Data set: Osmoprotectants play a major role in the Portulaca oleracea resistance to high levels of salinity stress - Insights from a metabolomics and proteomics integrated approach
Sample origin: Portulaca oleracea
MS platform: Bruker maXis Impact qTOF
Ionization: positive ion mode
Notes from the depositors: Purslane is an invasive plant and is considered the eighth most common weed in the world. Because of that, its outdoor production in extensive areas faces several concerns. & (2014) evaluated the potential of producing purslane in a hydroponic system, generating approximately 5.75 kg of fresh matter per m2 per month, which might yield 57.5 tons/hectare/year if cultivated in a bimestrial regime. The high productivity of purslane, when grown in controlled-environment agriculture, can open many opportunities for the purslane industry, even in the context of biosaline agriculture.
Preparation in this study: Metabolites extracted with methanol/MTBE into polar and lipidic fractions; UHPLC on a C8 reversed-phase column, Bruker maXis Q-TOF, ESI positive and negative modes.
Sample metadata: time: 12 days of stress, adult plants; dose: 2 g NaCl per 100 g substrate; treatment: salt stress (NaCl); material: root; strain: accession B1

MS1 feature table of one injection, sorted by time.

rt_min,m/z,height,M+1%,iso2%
9.13,955.7,8.7e2,-,-
9.14,310.9,1.9e3,-,-
9.14,293.2,1.4e3,-,-
9.14,522.6,8.2e2,-,-
9.15,327.2,1.6e3,-,-
9.15,388.2,8.5e2,-,-
9.16,762.6,9.0e2,-,-
9.16,681.2,8.4e2,-,-
9.17,700.8,9.0e2,-,-
9.19,623.0,1.1e3,-,-
9.19,430.9,1.0e3,-,-
9.19,1522.0,9.0e2,-,-
9.20,289.2,2.1e3,-,-
9.20,362.9,1.4e3,-,-
9.20,1012.7,8.3e2,-,-
9.21,809.6,8.9e2,-,-
9.22,371.3,2.7e3,-,-
9.23,285.0,2.0e3,-,-
9.23,718.7,9.9e2,-,-
9.24,875.6,9.6e2,-,-
9.24,875.0,9.4e2,-,-
9.25,436.3,1.1e3,-,-
9.25,896.6,9.2e2,-,-
9.25,424.4,8.9e2,-,-
9.25,875.3,8.8e2,-,-
9.25,430.9,8.2e2,-,-
9.26,307.2,2.1e3,-,-
9.26,681.5,8.9e2,-,-
9.27,839.1,8.8e2,-,-
9.27,362.9,1.4e3,-,-
9.27,859.6,9.6e2,-,-
9.27,863.6,8.8e2,-,-
9.27,700.5,8.3e2,-,-
9.28,897.1,9.4e2,-,-
9.28,856.0,8.5e2,-,-
9.28,440.9,8.5e2,-,-
9.29,495.8,1.0e3,-,-
9.29,696.7,9.5e2,-,-
9.32,923.0,1.0e3,-,-
9.32,324.2,9.0e2,-,-
